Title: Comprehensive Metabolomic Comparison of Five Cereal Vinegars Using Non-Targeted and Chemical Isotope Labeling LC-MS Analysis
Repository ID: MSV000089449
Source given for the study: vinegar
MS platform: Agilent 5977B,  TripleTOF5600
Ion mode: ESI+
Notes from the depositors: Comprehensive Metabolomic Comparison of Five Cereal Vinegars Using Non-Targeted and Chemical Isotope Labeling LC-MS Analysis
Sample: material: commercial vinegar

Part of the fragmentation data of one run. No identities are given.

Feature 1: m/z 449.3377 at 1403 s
mz,intensity
107.0440,2
109.0596,3
142.1200,8
147.0795,4
157.1007,2
171.1017,2
175.0761,3
175.1095,4
185.0924,2
227.1814,3
273.1783,3
321.1932,2
323.2045,5
344.2607,18
359.2121,7
431.3239,80
449.3338,100

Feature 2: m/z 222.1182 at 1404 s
mz,intensity
55.0566,16
56.9705,16
77.0400,9
84.9614,5
87.0452,100
91.0606,26
117.0442,23
130.9027,31
131.0675,12
137.0294,25
138.0572,13
148.9106,7
153.0201,20
159.0914,7
169.0552,14

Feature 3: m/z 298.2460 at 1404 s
mz,intensity
67.0568,5
73.0457,22
74.0505,15
79.0566,3
81.0697,12
96.0867,16
98.9786,13
125.8683,4
177.9861,4
191.0084,45
192.0064,80
206.0228,7
208.0344,19
248.9929,15
249.9823,56
249.9944,36
266.0203,13
282.0310,27
282.0385,24
282.0591,100

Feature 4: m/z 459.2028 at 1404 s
mz,intensity
239.0836,3
241.0571,6
267.0663,12
283.1152,9
333.1611,30
351.1609,39
369.1680,100
387.1820,35

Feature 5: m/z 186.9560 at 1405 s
mz,intensity
55.9368,100
56.9473,29
59.9317,25
59.9398,10
70.9620,5
71.9366,43
72.9384,54
73.9409,5
79.0553,6
84.9594,29
97.9681,6
100.9317,29
100.9525,13
117.9405,14
128.0610,22
158.0934,40

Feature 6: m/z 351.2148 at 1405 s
mz,intensity
163.1514,5
351.2183,100

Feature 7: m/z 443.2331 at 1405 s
mz,intensity
188.9610,6
235.1004,2
317.1748,4
335.1624,6
335.1804,14
335.1991,31
353.1950,100
353.2283,17
371.1944,15

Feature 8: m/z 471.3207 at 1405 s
mz,intensity
411.2428,100

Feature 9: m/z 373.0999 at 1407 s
mz,intensity
73.0473,27
74.0478,7
75.0441,11
135.1098,3
150.0510,8
178.9588,21
180.9618,13
207.0344,19
224.9375,4
250.9717,4
250.9871,16
251.9628,12
251.9790,6
252.9603,20
252.9676,50
265.0099,4
267.0075,28
267.9983,22
268.9962,100
281.0410,6
283.0464,8
283.0529,4
285.0071,8
287.0059,6
357.0556,15
357.0734,24

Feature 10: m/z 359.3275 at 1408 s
mz,intensity
67.0538,3
71.0495,6
72.0798,6
81.0723,30
83.0882,10
91.0592,14
95.0821,36
109.0673,48
127.0784,17
143.0824,13
145.0634,9
149.1301,18
201.0890,39
209.1829,16
305.2422,19
305.2567,36
323.2603,7
324.2791,100
324.2969,53
341.3019,41
341.3181,27
342.0902,38
342.2350,69

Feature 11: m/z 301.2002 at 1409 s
mz,intensity
55.0213,45
79.0522,11
79.0585,21
81.0707,32
123.0822,27
135.0795,42
141.1184,100
185.8661,16

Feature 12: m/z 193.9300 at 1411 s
mz,intensity
56.9718,4
58.0694,10
72.9341,5
77.0399,39
79.0582,4
80.0491,3
107.0517,51
134.8917,20
135.0437,100
152.8978,5

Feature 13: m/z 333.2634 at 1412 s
mz,intensity
67.0584,11
107.0853,18
123.1206,5
131.0908,15
147.1163,5
242.1537,100
242.1613,14
288.1561,23
288.1729,15

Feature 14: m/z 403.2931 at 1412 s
mz,intensity
295.0750,12
373.0851,3
403.2987,100

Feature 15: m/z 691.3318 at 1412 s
mz,intensity
645.3273,100
645.3665,12
691.3247,2

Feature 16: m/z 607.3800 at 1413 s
mz,intensity
86.1034,4
185.1309,11
209.1300,18
215.1317,18
225.1980,24
282.1787,61
301.1483,21
310.1748,89
363.1926,31
395.2869,8
449.2698,26
494.2739,27
494.3009,27
494.3218,27
506.3240,18
579.3992,68
607.3873,100

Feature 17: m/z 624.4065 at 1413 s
mz,intensity
86.0998,10
154.1560,11
157.1310,17
181.1270,28
282.1828,70
310.1688,4
310.1810,23
322.1996,16
336.1844,16
350.2273,25
350.2498,8
378.2457,39
381.2168,13
395.2566,35
423.2483,7
494.3006,29
579.3535,26
579.3795,21
589.3491,27
589.3859,11
607.3582,65
607.3928,100
607.4156,16

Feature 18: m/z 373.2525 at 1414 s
mz,intensity
72.0841,12
73.0492,37
75.0481,8
81.0732,6
95.0863,6
135.0056,4
147.0427,4
149.1293,4
178.9588,5
201.0466,8
209.0329,3
223.9274,5
249.9792,7
250.9609,10
250.9880,28
251.9687,8
252.9604,20
252.9698,9
267.0057,58
267.9952,14
268.1286,6
268.1367,10
268.9968,100
270.9727,10
277.2156,11
285.1519,20
356.2213,20
357.0695,77

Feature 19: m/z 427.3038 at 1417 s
mz,intensity
349.1465,100
367.1678,90

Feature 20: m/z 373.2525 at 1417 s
mz,intensity
72.0851,6
73.0489,29
95.0908,4
109.0625,8
133.0142,4
135.1131,5
146.0314,4
149.0432,11
151.0380,4
169.0588,6
174.0309,6
180.9642,9
207.0240,6
222.9482,8
250.9742,33
252.9628,30
252.9771,5
266.9861,12
267.0029,10
267.0152,10
267.9883,4
268.0097,7
268.9945,100
283.0480,26
291.2307,4
313.0397,4
319.2198,4
357.0714,56

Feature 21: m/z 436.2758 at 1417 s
mz,intensity
149.0205,32
149.0316,29
158.1218,11
244.0954,23
400.2603,4
418.2499,9
436.2766,100

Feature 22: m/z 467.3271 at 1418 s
mz,intensity
237.0792,5
344.2721,6
395.2462,12
449.2533,13
467.3270,100

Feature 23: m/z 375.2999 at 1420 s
mz,intensity
67.0584,28
73.0490,5
75.0438,7
79.0571,7
95.0841,4
145.0642,5
147.0734,14
163.0710,15
252.9634,6
267.0227,6
358.2684,29
375.3031,100

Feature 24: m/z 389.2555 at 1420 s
mz,intensity
73.0484,38
74.0518,26
111.0433,11
130.0570,9
149.0198,7
192.9813,27
226.8814,12
249.9780,13
250.9719,4
251.9666,9
267.0028,44
268.0042,100
269.9781,36
282.0472,14
282.0592,14
340.0421,20
355.0582,15
356.0556,72
356.0718,87
372.1031,53

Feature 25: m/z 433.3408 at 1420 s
mz,intensity
93.0720,1
95.0882,3
123.1212,2
126.1272,7
129.0715,8
144.1367,4
171.1200,2
344.2601,11
415.3411,6
433.3472,100

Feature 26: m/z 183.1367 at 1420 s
mz,intensity
51.9470,10
55.9370,35
56.9436,100
56.9675,4
67.9396,13
68.9414,7
72.9396,36
77.0404,13
80.9700,34
96.9351,5
97.9678,49
98.9816,30
100.9318,28
105.0363,3
121.0669,9

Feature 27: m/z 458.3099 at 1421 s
mz,intensity
86.0980,4
95.0821,16
208.9319,3
286.0899,12
363.2677,14
386.1884,7
441.1552,4
458.3058,100

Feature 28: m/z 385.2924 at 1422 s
mz,intensity
57.0389,9
93.0749,16
163.0541,7
207.0412,4
217.1962,4
277.2039,9
293.1871,19
295.2393,15
385.2917,100

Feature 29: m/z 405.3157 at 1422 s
mz,intensity
55.0559,6
67.0584,3
79.0603,11
113.0969,13
149.0225,15
243.2102,6
279.2332,100
351.2778,31
369.3085,8
387.2903,16
387.3264,16

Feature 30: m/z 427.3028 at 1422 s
mz,intensity
349.1347,11
355.2490,100

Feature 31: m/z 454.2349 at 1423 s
mz,intensity
168.0757,6
170.1010,65
198.0930,100
211.1121,6
226.0777,13
267.1578,35
436.3507,31

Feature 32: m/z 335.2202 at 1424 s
mz,intensity
67.0544,17
81.0700,5
149.0268,7
151.0744,11
193.9625,13
205.1631,13
260.8795,10
335.2196,100

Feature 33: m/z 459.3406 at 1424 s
mz,intensity
72.0851,3
185.0031,13
211.0701,9
335.1721,18
351.1754,24
363.2800,18
369.1580,12
387.1909,100
459.3447,32

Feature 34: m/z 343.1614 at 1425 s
mz,intensity
71.0839,32
81.0690,51
86.0961,71
95.0845,46
101.0206,38
173.1216,100
225.1620,57

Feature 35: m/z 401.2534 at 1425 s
mz,intensity
81.0706,22
121.1072,27
187.1361,100
341.1004,90

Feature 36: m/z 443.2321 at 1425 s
mz,intensity
109.1008,4
149.1241,8
161.1342,3
168.1114,11
317.1819,4
335.1873,30
348.2887,31
365.3338,8
366.3030,66
371.2119,100
379.2148,16
383.3275,12
383.3392,4
397.2266,8

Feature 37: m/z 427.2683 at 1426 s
mz,intensity
156.8916,18
191.0170,7
349.1343,100
355.2350,18
355.2545,37

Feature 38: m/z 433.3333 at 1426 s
mz,intensity
143.1169,29
143.1270,7
433.3365,100

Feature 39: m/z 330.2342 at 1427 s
mz,intensity
81.0675,4
93.0731,19
98.9857,11
109.0647,2
109.1027,9
111.0434,9
127.8914,7
133.0955,8
137.0602,57
147.1154,11
163.1085,8
182.0912,3
203.1868,3
277.1766,100
284.1228,4
312.1400,12

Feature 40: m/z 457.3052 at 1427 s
mz,intensity
55.0571,1
119.0874,1
147.0752,1
149.1301,1
152.1057,1
161.1208,1
169.0973,1
176.0657,3
189.1211,1
247.2001,1
274.2278,4
302.2157,2
333.1365,1
333.1695,11
344.2538,14
344.2650,8
351.1719,4
351.1931,1
362.2618,7
365.2420,2
411.2035,2
439.2903,3
457.3053,100

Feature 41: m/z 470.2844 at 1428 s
mz,intensity
280.2645,100
298.2757,33
411.1985,3

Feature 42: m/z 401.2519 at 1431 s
mz,intensity
95.0870,5
178.0642,26
277.2158,32
295.2303,100
329.2227,9
336.2853,18
341.0810,9
347.2256,9
383.3332,9

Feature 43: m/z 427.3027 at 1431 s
mz,intensity
337.2384,8
355.2485,17
381.2348,3
427.2995,100

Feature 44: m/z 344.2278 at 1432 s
mz,intensity
55.0171,3
77.0415,25
91.0545,2
95.0890,9
98.9824,20
102.0302,5
140.9147,8
152.0604,6
156.8903,12
166.0755,12
215.0280,10
327.0785,100

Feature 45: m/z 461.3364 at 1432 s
mz,intensity
149.1361,5
188.0919,4
238.9482,2
309.1223,17
310.1210,15
348.2881,39
348.3100,5
359.1692,5
371.1669,11
371.1832,3
389.1850,3
443.3087,35
443.3267,100
461.3398,12

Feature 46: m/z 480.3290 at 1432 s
mz,intensity
67.0614,7
90.0888,12
120.0804,48
149.0241,5
151.1203,21
166.0795,16
166.0907,38
279.2375,14
281.0445,14
281.0587,14
378.0844,8
398.2929,100
398.3197,8
434.1711,17
444.2892,18
444.3130,53

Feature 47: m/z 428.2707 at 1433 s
mz,intensity
225.0233,10
227.0442,20
241.0504,72
337.2216,73
338.2311,55
338.2562,37
351.1653,100
387.1742,52

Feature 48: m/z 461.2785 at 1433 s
mz,intensity
158.0614,6
348.3005,10
348.3123,7
389.1867,5
443.3305,50
461.2797,100

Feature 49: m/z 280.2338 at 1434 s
mz,intensity
57.0735,3
65.0466,9
66.0450,5
121.0276,13
122.0297,14
127.8878,6
128.0594,4
130.0668,8
149.0231,97
150.0273,100
201.0490,3
202.0463,10
202.0539,3

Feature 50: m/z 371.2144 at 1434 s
mz,intensity
73.0484,28
101.0601,3
111.0451,4
129.0569,7
133.0091,5
149.0436,2
178.9608,5
191.0022,3
192.9794,3
205.0111,3
205.0235,3
206.9984,2
207.0319,2
222.9367,5
248.9868,17
250.9658,42
265.0219,9
267.0000,100
268.9771,4
281.0505,23
285.0135,2
335.1865,2
355.0704,31

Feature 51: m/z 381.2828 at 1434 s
mz,intensity
57.0746,3
69.0741,5
72.0796,3
72.0865,2
105.0682,3
117.0641,5
131.0884,7
145.0975,5
149.0939,3
151.0708,5
151.0825,5
159.1206,7
163.0745,13
165.0876,7
175.1107,2
178.0912,2
179.1107,5
257.1855,8
275.1943,11
275.2078,3
276.2237,5
292.2228,19
292.2347,12
321.8118,4
345.3030,6
346.2798,72
363.3041,100
